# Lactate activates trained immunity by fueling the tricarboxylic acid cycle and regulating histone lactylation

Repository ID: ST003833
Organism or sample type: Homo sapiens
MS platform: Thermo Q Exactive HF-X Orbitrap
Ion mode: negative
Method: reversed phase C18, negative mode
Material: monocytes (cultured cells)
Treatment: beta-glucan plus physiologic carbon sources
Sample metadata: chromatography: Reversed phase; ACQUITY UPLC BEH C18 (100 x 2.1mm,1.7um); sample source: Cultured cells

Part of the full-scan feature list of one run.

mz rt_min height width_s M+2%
75.009 0.05 1.1e5 2 -
145.051 0.05 9.9e3 2 -
140.986 0.07 4.2e4 18 -
145.051 0.07 1.1e4 2 -
208.935 0.14 7.1e4 2 -
145.051 0.15 1.3e4 8 -
122.025 0.16 5.7e4 5 -
146.961 0.18 5.6e4 8 -
122.025 0.24 5.7e4 6 -
145.051 0.24 1.2e4 4 -
101.024 0.26 3.9e4 8 -
112.052 0.28 1.2e5 4 -
111.020 0.28 3.7e4 21 -
146.939 0.29 8.8e4 6 -
112.052 0.31 9.9e4 1 -
145.051 0.31 1.2e4 3 -
146.961 0.32 5.5e4 6 -
112.986 0.33 6.4e4 18 -
187.942 0.33 5.7e4 12 -
75.009 0.37 1.4e5 15 -
140.986 0.38 4.4e4 5 -
145.051 0.38 1.1e4 3 -
146.961 0.39 5.5e4 2 -
122.025 0.41 6.3e4 7 -
146.939 0.42 8.5e4 6 -
146.961 0.43 5.3e4 4 -
134.047 0.46 2.4e4 9 -
75.009 0.47 1.4e5 2 -
167.056 0.47 1.5e4 20 -
122.025 0.48 5.6e4 11 -
145.051 0.48 1.1e4 8 -
154.947 0.48 6.9e4 4 -
154.947 0.53 8.0e4 3 -
187.942 0.55 8.3e4 4 -
96.970 0.55 4.4e4 14 -
418.110 0.56 5.3e4 2 -
422.087 0.56 4.7e4 4 -
369.007 0.56 4.5e4 2 -
320.062 0.56 2.5e4 2 -
303.083 0.56 2.2e4 3 -
96.009 0.56 1.5e4 2 -
96.960 0.57 2.1e5 2 -
71.014 0.57 5.2e4 2 -
250.002 0.57 4.2e4 2 -
387.035 0.57 4.1e4 3 -
124.007 0.57 3.8e4 2 -
196.976 0.57 3.2e4 3 -
511.019 0.57 2.3e4 3 -
497.065 0.57 1.8e4 3 -
268.013 0.57 1.6e4 2 -
306.076 0.57 1.0e4 3 -
358.054 0.58 6.3e4 3 -
340.968 0.58 4.5e4 2 -
363.974 0.59 1.7e5 2 -
176.926 0.59 1.1e5 2 -
252.942 0.59 6.1e4 2 -
318.005 0.59 3.5e4 2 -
247.057 0.59 2.5e4 2 -
159.011 0.59 1.8e4 3 -
501.040 0.60 1.1e5 3 -
393.044 0.60 9.1e4 2 -
116.983 0.60 7.6e4 3 -
138.971 0.60 6.6e4 3 -
284.949 0.60 6.0e4 2 -
396.037 0.60 5.3e4 3 -
293.992 0.60 3.8e4 3 -
84.005 0.60 3.0e4 2 -
284.957 0.60 2.7e4 2 -
190.018 0.61 2.8e5 2 -
519.051 0.61 2.7e5 2 -
98.956 0.61 2.5e5 3 -
282.962 0.61 2.5e5 2 -
262.002 0.61 2.1e5 2 -
199.001 0.61 1.8e5 4 -
415.004 0.61 1.7e5 2 -
369.043 0.61 1.7e5 2 -
174.947 0.61 1.5e5 2 -
182.510 0.61 1.1e5 3 -
254.034 0.61 1.0e5 2 -
112.937 0.61 9.0e4 3 -
332.021 0.61 7.0e4 2 -
208.028 0.61 6.0e4 2 -
118.999 0.61 5.0e4 3 -
148.965 0.61 4.9e4 3 -
167.504 0.61 4.7e4 2 -
271.999 0.61 4.3e4 2 -
316.044 0.61 4.2e4 2 -
72.260 0.61 4.0e4 2 -
340.044 0.61 3.8e4 2 -
178.940 0.62 2.7e5 2 -
231.027 0.62 2.3e5 2 -
230.991 0.62 1.9e5 3 -
72.993 0.62 1.7e5 5 -
258.038 0.62 1.6e5 3 -
168.991 0.62 1.4e5 3 -
80.964 0.62 1.0e5 3 -
138.980 0.62 1.0e5 2 -
265.997 0.62 8.7e4 2 -
359.003 0.62 8.6e4 2 -
241.012 0.62 6.9e4 2 -
